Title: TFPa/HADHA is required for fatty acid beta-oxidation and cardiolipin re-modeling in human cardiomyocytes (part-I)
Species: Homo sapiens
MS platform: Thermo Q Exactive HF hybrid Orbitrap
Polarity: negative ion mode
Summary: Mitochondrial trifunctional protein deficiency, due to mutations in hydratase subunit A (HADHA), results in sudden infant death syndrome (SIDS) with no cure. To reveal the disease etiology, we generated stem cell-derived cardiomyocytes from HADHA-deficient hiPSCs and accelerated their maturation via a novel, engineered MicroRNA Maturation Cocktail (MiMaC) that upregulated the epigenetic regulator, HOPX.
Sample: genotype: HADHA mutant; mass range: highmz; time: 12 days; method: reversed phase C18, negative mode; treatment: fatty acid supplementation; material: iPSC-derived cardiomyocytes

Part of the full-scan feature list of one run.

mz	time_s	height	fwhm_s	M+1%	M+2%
1536.2065	373	9.1e4	4	-	-
1505.1123	373	3.0e4	2	-	-
1561.2125	373	5.4e4	2	-	-
1666.1966	373	2.4e4	2	-	-
1328.1233	373	2.1e4	3	-	-
1542.1425	374	1.8e5	3	40	16
1399.8507	374	1.6e5	4	40	20
1584.1929	374	1.4e5	5	97	-
1538.1122	374	1.4e5	4	85	-
1593.1975	374	1.1e5	5	45	-
1463.8613	374	7.3e4	3	78	39
1543.2184	374	6.6e4	3	125	73
1477.8737	374	6.2e4	4	63	39
1417.8549	374	5.4e4	4	88	41
1588.1328	374	4.8e4	2	107	-
1562.1270	374	4.6e4	4	94	82
1403.8359	374	2.9e4	4	112	-
1479.9811	374	2.8e4	28	-	-
1307.8550	374	2.3e4	3	70	-
1601.1644	374	1.0e5	4	42	-
1553.2187	374	8.7e4	4	41	-
1451.8578	374	5.2e4	4	76	-
1439.8523	374	3.2e4	3	-	-
1449.8463	374	2.6e4	3	83	-
1363.1321	374	2.5e4	3	-	-
1575.2440	375	6.0e4	3	113	-
1600.1665	375	1.2e5	4	-	-
1437.8453	375	7.8e4	3	82	-
1391.8386	375	7.2e4	3	78	30
1583.2476	375	5.4e4	5	-	-
1565.1317	375	3.0e4	4	-	-
1423.8246	375	2.5e4	3	78	42
1377.8236	375	5.2e4	3	61	41
1660.2397	375	2.5e4	3	-	-
1601.2593	376	2.6e4	2	-	-
1579.2401	376	8.1e4	3	31	-
1567.1812	376	6.7e4	4	51	-
1620.2315	376	6.6e4	4	42	-
1561.2148	376	4.9e4	1	110	-
1622.1542	376	4.6e4	6	82	-
1372.1378	376	4.0e4	6	34	12
1211.7490	376	3.9e4	3	71	-
1584.2534	376	3.4e4	3	81	-
1569.2181	376	2.4e4	3	80	-
1595.2283	376	4.2e4	2	-	-
1361.8678	376	4.0e4	4	-	-
1691.2676	376	2.2e4	3	89	-
1701.2215	376	2.1e4	4	-	-
1362.8718	377	2.7e4	5	-	-
1634.2165	377	2.3e4	6	-	-
1610.2729	377	1.3e5	5	-	-
1590.1088	377	3.3e4	4	-	-
1609.2666	378	1.3e5	5	-	-
1611.2747	378	7.4e4	4	38	-
1638.1028	378	3.2e4	2	94	-
1591.1190	378	3.1e4	4	-	-
1614.1085	378	2.4e4	4	-	-
1572.1327	378	1.3e5	9	-	-
1602.2250	378	1.1e5	3	109	66
1557.1352	378	1.1e5	7	-	-
1596.1306	378	1.0e5	3	93	86
1370.1319	378	8.0e4	6	91	-
1665.1245	378	4.0e4	3	75	37
1620.1374	378	3.1e4	4	-	-
1571.1245	378	2.8e4	8	-	-
1591.2503	378	5.8e4	4	58	-
1512.1356	378	3.9e4	5	99	49
1648.1234	378	3.5e4	4	83	-
1642.1295	378	2.9e4	5	135	95
1573.1365	379	1.3e5	9	-	-
1425.1126	379	1.1e5	4	-	-
1656.1290	379	8.2e4	4	94	54
1662.1405	379	8.1e4	4	101	70
1644.2407	379	7.1e4	4	118	-
1427.1220	379	7.0e4	4	33	-
1568.1223	379	6.6e4	6	104	69
1396.1479	379	4.8e4	2	103	46
1540.1855	379	4.7e4	1	-	-
1626.1841	379	4.1e4	3	73	-
1621.1406	379	4.1e4	4	-	-
1624.1881	379	4.0e4	6	-	-
1542.1807	379	3.6e4	3	-	-
1503.0814	379	3.1e4	4	-	-
1317.8789	379	2.7e4	4	79	42
1481.0989	379	2.7e4	5	-	-
1391.9820	379	2.6e4	4	126	-
1632.2016	379	2.3e4	3	114	-
1557.9174	379	4.2e4	4	-	-
1453.0604	379	3.1e4	5	102	-
1543.1537	379	2.6e4	2	69	-
1217.7894	379	2.5e4	11	-	-
1540.2065	380	5.0e4	1	92	-
1558.9221	380	4.5e4	4	-	-
1426.1176	380	1.3e5	4	-	-
1558.3953	380	6.0e4	3	100	51
1216.7853	380	5.7e4	14	-	-
1277.8924	380	5.3e4	3	69	39
1539.1808	380	5.3e4	5	-	-
1497.1552	380	4.3e4	4	-	-
1631.1058	380	2.6e4	9	-	-
1455.0715	380	2.5e4	5	-	-
1558.4626	380	2.4e4	2	115	-
1585.1717	380	1.2e5	5	-	-
1302.9227	380	2.2e4	4	-	-
1422.1665	381	5.7e4	3	105	63
1630.1077	381	2.8e4	9	-	-
1636.1168	381	2.5e4	6	-	-
1953.3810	381	2.5e4	4	118	80
1766.3010	381	2.4e4	4	111	73
1584.1635	381	1.6e5	6	-	-
1399.0938	381	2.5e4	4	99	-
1303.9218	381	2.4e4	3	-	-
1609.1901	382	8.2e4	3	-	-
1530.2121	382	2.9e4	4	-	-
1528.1099	382	3.8e4	3	-	-
1637.1231	382	2.8e4	6	-	-
1502.1830	382	1.0e5	3	-	-
1640.1071	382	2.9e4	2	-	-
1518.1897	382	4.3e4	4	99	-
1592.2000	383	1.7e5	3	94	59
1346.1339	383	9.4e4	3	88	36
1215.7822	383	9.0e4	14	-	-
1608.1887	383	8.8e4	3	-	-
1610.2015	383	7.5e4	4	67	41
1646.2644	383	6.6e4	3	88	46
1700.2197	383	5.9e4	3	105	71
1740.2840	383	5.8e4	3	94	52
1940.4056	383	5.2e4	3	104	60
1529.1085	383	4.8e4	3	-	-
1994.3562	383	4.0e4	2	107	70
1320.1183	383	3.9e4	2	91	51
1676.1893	383	3.4e4	2	87	80
1714.2612	383	2.7e4	2	107	75
1514.1930	383	2.5e4	3	89	-
1686.2018	383	2.4e4	3	93	63
1520.1389	383	2.4e4	2	129	-
1596.1755	383	2.3e4	2	-	-
1860.3229	383	8.2e4	3	103	-
1968.3303	383	2.6e4	3	123	106
1674.1978	383	2.4e4	2	95	-
1900.3606	383	2.4e4	3	-	-
1632.2584	383	3.0e4	2	97	48
1880.3420	383	2.3e4	3	-	-
1214.7762	384	8.1e4	3	-	-
1478.0900	384	3.8e4	3	84	-
1901.3636	384	2.7e4	3	-	-
1251.7537	384	2.5e4	2	77	-
1442.1931	384	2.3e4	3	111	-
1416.1780	384	2.2e4	2	88	-
1739.2964	384	2.2e4	3	-	-
1274.7971	384	1.5e5	3	73	29
1260.7813	384	1.2e5	3	67	27
1544.2015	384	9.2e4	3	59	21
1904.3485	384	6.3e4	4	114	69
1636.2294	384	5.7e4	3	89	50
1930.3651	384	4.5e4	3	-	-
1917.3770	384	3.1e4	4	-	-
1236.7736	384	2.6e4	4	-	-
1628.1929	384	2.3e4	4	78	40
1932.3730	384	3.4e4	3	43	-
1373.8441	384	3.5e4	5	87	-
1907.3579	384	2.1e4	3	-	-
1810.3084	385	1.3e5	3	117	66
1542.1887	385	1.2e5	2	101	-
1248.7811	385	1.1e5	3	71	23
1504.1066	385	9.3e4	5	98	-
1450.1602	385	9.2e4	2	90	44
1337.8663	385	8.6e4	4	71	31
1234.7656	385	8.1e4	3	68	-
1474.1229	385	5.8e4	4	-	-
1931.3679	385	5.1e4	3	-	-
1625.1898	385	3.5e4	3	-	-
1878.3356	385	3.1e4	4	120	-
1918.3308	385	2.8e4	3	103	63
1571.2164	385	2.8e4	2	-	-
1270.1036	385	2.6e4	2	68	35
1470.1254	385	2.6e4	2	-	-
1627.1897	385	2.3e4	3	-	-
1349.0792	385	2.2e4	3	-	-
1444.2072	385	2.2e4	4	-	-
1457.1103	385	6.5e4	6	-	-
1836.3236	385	1.9e5	3	-	-
1568.2098	385	8.0e4	3	102	60
1862.3354	385	7.9e4	5	96	56
1890.3577	385	5.2e4	4	43	-
1397.8882	385	4.3e4	4	75	32
1471.1319	385	2.3e4	4	-	-
1476.1798	385	8.6e4	4	-	-
1497.1112	385	2.8e4	3	-	-
1562.1872	386	1.2e5	3	-	-
1428.0747	386	8.6e4	3	96	54
1477.1792	386	8.4e4	4	47	16
1366.1605	386	6.8e4	4	77	35
1523.1220	386	5.5e4	6	-	-
1475.1274	386	5.5e4	4	-	-
1555.2271	386	4.7e4	3	-	-
1492.0884	386	2.8e4	4	80	-
1375.8451	386	2.4e4	4	-	-
1486.1480	386	1.4e5	7	-	-
1507.1270	386	1.4e5	5	-	-
1563.1922	386	9.7e4	3	49	-
1311.8513	386	5.9e4	4	-	-
1347.8258	386	2.6e4	4	-	-
1587.1950	386	2.2e4	4	-	-
1554.2249	386	5.5e4	5	-	-
1371.8785	386	2.8e4	4	-	-
1502.1914	387	1.2e5	3	88	37
1531.1288	387	9.8e4	6	-	-
1522.1180	387	6.7e4	6	-	-
1392.1760	387	5.0e4	3	94	47
1312.8551	387	5.0e4	4	38	-
1590.0970	387	4.3e4	3	92	89
1570.1275	387	4.1e4	4	105	-
1564.0896	387	4.0e4	4	113	95
1544.1109	387	3.7e4	3	55	-
1340.1447	387	3.1e4	4	100	32
1614.1283	387	2.9e4	4	94	105
1490.1597	387	2.7e4	3	-	-
1372.8818	387	2.3e4	4	-	-
1403.0445	387	2.2e4	4	-	-
1630.1042	387	2.2e4	2	95	-
1538.0698	388	3.9e4	3	119	-
1542.0959	388	2.4e4	3	122	-
1500.1375	389	1.7e5	6	101	-
1530.1258	389	9.1e4	6	-	-
1487.1506	389	6.2e4	7	76	54
1562.0911	389	5.0e4	3	86	-
1601.1717	389	4.9e4	3	-	-
1377.0991	389	3.0e4	7	-	-
1538.1731	389	2.2e4	6	-	-
1578.1770	389	1.8e5	4	86	40
1496.1466	389	1.3e5	3	103	49
1518.1127	389	7.6e4	4	104	67
1631.1384	389	5.1e4	3	88	72
1453.0668	389	2.6e4	4	-	-
1556.1372	390	6.5e4	3	-	-
1625.1504	390	4.4e4	2	-	-
1630.1320	390	4.9e4	3	-	-
1599.1548	390	4.6e4	3	-	-
1350.8690	390	2.6e4	4	-	-
1557.1391	390	6.0e4	3	-	-
1626.1589	390	2.4e4	2	-	-
1701.2867	390	1.1e5	4	59	26
1574.1522	390	8.7e4	4	78	-
1564.1739	390	8.4e4	3	104	55
1598.1499	390	5.5e4	3	-	-
1586.1445	390	4.9e4	3	101	68
1349.8663	390	3.0e4	4	-	-
1436.1326	390	2.9e4	3	38	-
1502.1495	391	9.3e4	3	72	-
1700.2834	391	1.0e5	4	-	-
1623.2388	391	1.4e5	2	-	-
1768.3112	391	7.3e4	2	134	85
1674.2606	391	4.4e4	2	78	53
1695.2483	391	2.4e4	2	42	-
1654.2475	391	2.4e4	4	-	-
1691.2651	391	1.7e5	3	105	60
1530.2349	391	1.4e5	3	118	-
1383.8721	391	6.8e4	4	74	42
1677.2507	391	6.1e4	3	118	54
1633.2723	391	5.6e4	3	-	-
1376.0969	391	5.5e4	7	-	-
1667.2229	391	3.0e4	2	99	81
1308.1196	391	2.9e4	4	92	-
1369.8543	391	2.5e4	3	78	-
1649.2467	392	2.6e4	4	104	89
1598.2583	392	1.5e5	3	92	53
1323.8507	392	1.3e5	4	80	39
1296.1187	392	1.0e5	3	80	41
1532.2379	392	9.5e4	3	56	-
1606.2647	392	8.2e4	3	104	-
1364.1444	392	8.0e4	2	97	47
1632.2662	392	6.6e4	3	-	-
1375.0950	392	6.4e4	7	-	-
1579.2577	392	6.2e4	2	150	-
1372.1488	392	5.4e4	3	81	56
1490.1897	392	5.2e4	4	-	-
1447.1361	392	4.1e4	4	89	56
1440.1774	392	3.3e4	3	97	-
1322.1328	392	3.2e4	3	93	-
1771.3305	392	2.7e4	4	-	-
1341.9615	392	2.5e4	3	-	-
1631.2511	392	2.5e4	3	-	-
1628.2902	392	2.2e4	3	-	-
1601.2150	392	4.3e4	7	-	-
1738.3413	393	4.8e4	5	-	-
1699.3738	393	3.2e4	4	77	-
1410.9893	393	2.5e4	3	45	-
1834.3582	393	2.2e4	6	-	-
1677.8613	393	8.4e4	3	-	-
1443.1194	393	6.1e4	3	106	60
1843.4199	393	5.9e4	3	103	69
1755.3587	393	5.7e4	6	-	-
1489.1861	393	5.3e4	4	-	-
1614.2828	393	4.3e4	4	33	-
1818.4100	393	3.4e4	3	-	-
1830.4079	393	2.3e4	4	67	-
1757.3770	393	2.3e4	2	54	-
1585.2554	393	1.4e5	3	33	15
1393.1779	393	3.5e4	3	-	-
1460.2128	393	3.0e4	2	-	-
1685.6378	393	2.5e4	3	-	-
1842.3515	393	2.5e4	4	-	-
1442.1902	393	2.4e4	3	-	-
1553.2738	393	2.4e4	4	-	-
1678.3631	394	1.2e5	3	39	-
1355.8771	394	1.1e5	4	79	34
1678.8636	394	7.8e4	3	41	-
1671.8579	394	7.6e4	3	86	61
1684.8708	394	5.2e4	3	121	88
1539.2654	394	4.9e4	4	118	-
1602.2177	394	4.2e4	4	64	-
1677.3640	394	4.2e4	3	-	-
1559.2326	394	3.7e4	1	-	-
1819.4099	394	2.7e4	4	-	-
1835.3607	394	2.3e4	6	-	-
1554.2799	394	2.2e4	4	58	-
1515.2233	394	1.9e5	5	102	-
1664.8546	394	1.1e5	3	78	40
1664.3273	394	8.1e4	6	-	-
1565.2371	394	7.8e4	6	107	-
1415.8989	394	6.3e4	5	87	31
1666.3546	394	5.4e4	4	45	19
1739.3440	394	5.3e4	5	-	-
1491.2007	394	5.0e4	4	75	28
1392.1744	394	4.9e4	3	-	-
1670.8546	394	4.3e4	3	-	-
1817.4043	394	4.2e4	3	-	-
1729.3846	394	4.1e4	2	-	-
1401.1105	394	4.1e4	4	88	61
1613.7855	394	3.5e4	4	59	-
1418.1917	394	3.0e4	3	71	32
1461.2116	394	2.8e4	2	-	-
1828.3379	394	2.6e4	4	81	-
1639.8171	394	2.3e4	5	120	-
1473.1549	394	2.2e4	5	123	91
1254.8984	394	2.2e4	1	-	-
1657.8551	395	3.1e4	3	139	-
1665.3550	395	9.8e4	4	-	-
1624.3562	395	2.6e4	3	106	38
1741.3583	395	1.3e5	5	-	-
1995.6184	395	2.4e4	4	-	-
1644.8388	395	2.1e4	3	85	-
1643.2755	395	3.2e4	4	-	-
1652.3487	395	4.4e4	3	119	-
1600.7776	395	2.9e4	4	-	-
1653.3534	396	3.0e4	3	-	-
1539.2487	396	2.8e4	1	-	-
1647.3446	396	1.7e5	4	-	-
1726.3402	396	1.5e5	4	123	67
1740.3535	396	1.4e5	5	-	-
1742.3576	396	8.5e4	5	-	-
1743.3353	396	6.7e4	6	-	-
1513.2503	396	4.2e4	3	81	-
1675.3482	396	4.0e4	7	40	-
1598.3338	396	3.2e4	3	89	34
1653.8400	396	2.6e4	3	-	-
1689.3513	396	1.1e5	6	-	-
1712.3281	396	3.9e4	5	109	-
1582.3014	396	2.5e4	3	-	-
1809.3483	396	2.5e4	4	75	-
1756.3391	397	3.1e4	7	71	-
1499.9203	397	3.0e4	4	85	41
1680.3496	397	2.3e4	5	106	77
1648.3184	397	1.0e5	5	40	-
1700.3279	397	7.4e4	3	104	64
1744.3323	397	5.9e4	5	60	-
1638.2987	397	5.5e4	4	-	-
1729.3214	397	4.9e4	4	-	-
1716.3302	397	4.8e4	4	99	92
1621.2999	397	4.7e4	2	96	-
1576.2101	397	2.8e4	3	-	-
1808.3441	397	2.5e4	4	-	-
1608.2939	397	4.9e4	3	-	-
1704.2884	397	2.6e4	3	-	-
1625.2342	398	3.9e4	4	90	96
1556.2869	398	3.9e4	3	89	41
1639.2849	398	3.8e4	2	55	-
1651.2453	398	3.4e4	7	100	97
1746.3113	398	3.1e4	3	64	-
1719.3018	398	2.9e4	4	91	67
1703.2924	398	2.7e4	3	-	-
1436.2043	398	7.8e4	4	99	56
1571.2192	398	5.1e4	3	56	-
1665.3000	398	5.0e4	3	64	-
1730.3065	398	4.5e4	3	65	40
1410.1879	398	4.4e4	2	92	66
1690.3327	398	4.3e4	7	-	-
1623.2368	398	4.0e4	3	-	-
1650.2623	398	4.0e4	4	-	-
1691.3127	398	3.6e4	5	78	-
1217.7959	398	3.4e4	12	-	-
1545.2012	398	3.2e4	2	82	48
1575.2056	398	2.8e4	4	-	-
1511.1626	398	2.3e4	5	-	-
1629.2447	398	2.2e4	4	-	-
1570.2175	398	5.2e4	3	-	-
1596.2369	400	4.6e4	5	105	57
1464.2268	400	2.2e4	4	-	-
1462.2213	401	4.6e4	3	91	-
